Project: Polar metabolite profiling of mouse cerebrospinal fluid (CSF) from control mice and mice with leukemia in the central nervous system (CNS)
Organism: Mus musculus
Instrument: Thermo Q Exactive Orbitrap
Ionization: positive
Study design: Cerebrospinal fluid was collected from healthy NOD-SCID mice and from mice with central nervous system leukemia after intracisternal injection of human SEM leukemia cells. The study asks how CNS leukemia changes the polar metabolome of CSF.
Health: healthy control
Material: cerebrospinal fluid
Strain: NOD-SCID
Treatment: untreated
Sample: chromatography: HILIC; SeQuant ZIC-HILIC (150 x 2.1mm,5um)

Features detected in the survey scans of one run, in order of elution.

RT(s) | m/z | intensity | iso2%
575 | 145.061 | 5.0e5 | -
575 | 210.087 | 4.6e5 | -
575 | 426.160 | 3.8e5 | -
575 | 321.128 | 2.9e5 | -
575 | 364.095 | 2.9e5 | -
575 | 120.044 | 2.8e5 | -
576 | 157.170 | 2.9e6 | -
576 | 229.081 | 1.1e6 | -
576 | 267.097 | 9.6e5 | -
576 | 438.123 | 5.9e5 | -
576 | 264.107 | 5.5e5 | -
576 | 316.102 | 5.5e5 | -
576 | 237.107 | 4.5e5 | -
576 | 171.149 | 4.5e5 | -
576 | 270.180 | 4.3e5 | -
576 | 89.071 | 4.2e5 | -
576 | 203.113 | 3.7e5 | -
576 | 401.238 | 3.1e5 | -
576 | 327.121 | 3.0e5 | -
576 | 431.383 | 2.5e5 | -
576 | 458.149 | 2.4e5 | -
576 | 228.086 | 2.3e5 | -
576 | 303.081 | 2.2e5 | -
576 | 324.128 | 2.2e5 | -
576 | 226.080 | 2.2e5 | -
578 | 298.112 | 1.6e6 | -
578 | 309.128 | 1.6e6 | -
578 | 342.138 | 1.4e6 | -
578 | 284.133 | 1.2e6 | -
578 | 205.118 | 1.0e6 | -
578 | 432.170 | 7.6e5 | -
578 | 266.123 | 6.5e5 | -
578 | 122.076 | 6.0e5 | -
578 | 239.102 | 5.5e5 | -
578 | 185.055 | 4.9e5 | -
578 | 257.065 | 3.6e5 | -
578 | 437.125 | 3.5e5 | -
578 | 398.128 | 3.1e5 | -
578 | 338.144 | 2.6e5 | -
578 | 241.081 | 2.6e5 | -
578 | 291.081 | 2.5e5 | -
578 | 254.065 | 2.4e5 | -
579 | 219.097 | 1.1e6 | -
579 | 256.081 | 8.4e5 | -
579 | 314.086 | 3.8e5 | -
579 | 122.085 | 3.3e5 | -
579 | 376.123 | 3.0e5 | -
579 | 312.071 | 2.4e5 | -
581 | 280.102 | 1.0e6 | -
581 | 255.097 | 2.8e5 | -
583 | 110.057 | 1.2e6 | -
583 | 118.061 | 1.1e6 | -
583 | 88.039 | 6.3e5 | -
583 | 346.112 | 4.0e5 | -
583 | 251.095 | 3.6e5 | -
583 | 117.138 | 3.4e5 | -
583 | 329.097 | 3.1e5 | -
583 | 398.165 | 2.5e5 | -
583 | 136.039 | 2.2e5 | -
584 | 76.039 | 1.7e6 | -
584 | 150.076 | 9.7e5 | -
584 | 399.143 | 9.1e5 | -
584 | 290.098 | 7.2e5 | -
584 | 122.086 | 4.4e5 | -
584 | 340.087 | 4.2e5 | -
584 | 252.072 | 3.3e5 | -
584 | 123.078 | 3.2e5 | -
586 | 375.091 | 9.6e5 | -
586 | 242.077 | 8.6e5 | -
586 | 194.102 | 6.0e5 | -
586 | 400.144 | 4.6e5 | -
586 | 175.071 | 4.5e5 | -
586 | 359.108 | 4.4e5 | -
586 | 405.101 | 4.2e5 | -
586 | 319.113 | 4.0e5 | -
586 | 257.148 | 3.4e5 | -
586 | 436.341 | 3.4e5 | -
586 | 333.168 | 3.2e5 | -
586 | 429.062 | 2.7e5 | -
586 | 448.107 | 2.3e5 | -
587 | 283.186 | 2.3e6 | -
587 | 252.107 | 1.5e6 | -
587 | 247.139 | 1.3e6 | -
587 | 85.076 | 1.3e6 | -
587 | 148.097 | 1.3e6 | -
587 | 377.118 | 1.0e6 | -
587 | 407.081 | 7.5e5 | -
587 | 452.139 | 5.1e5 | -
587 | 433.095 | 4.5e5 | -
587 | 276.107 | 3.7e5 | -
587 | 348.212 | 3.3e5 | -
587 | 216.063 | 3.0e5 | -
587 | 131.034 | 2.5e5 | -
587 | 400.086 | 2.2e5 | -
589 | 188.139 | 4.3e5 | -
589 | 357.081 | 3.1e5 | -
589 | 312.128 | 2.9e5 | -
589 | 347.107 | 2.8e5 | -
589 | 286.091 | 2.6e5 | -
591 | 175.107 | 4.9e5 | -
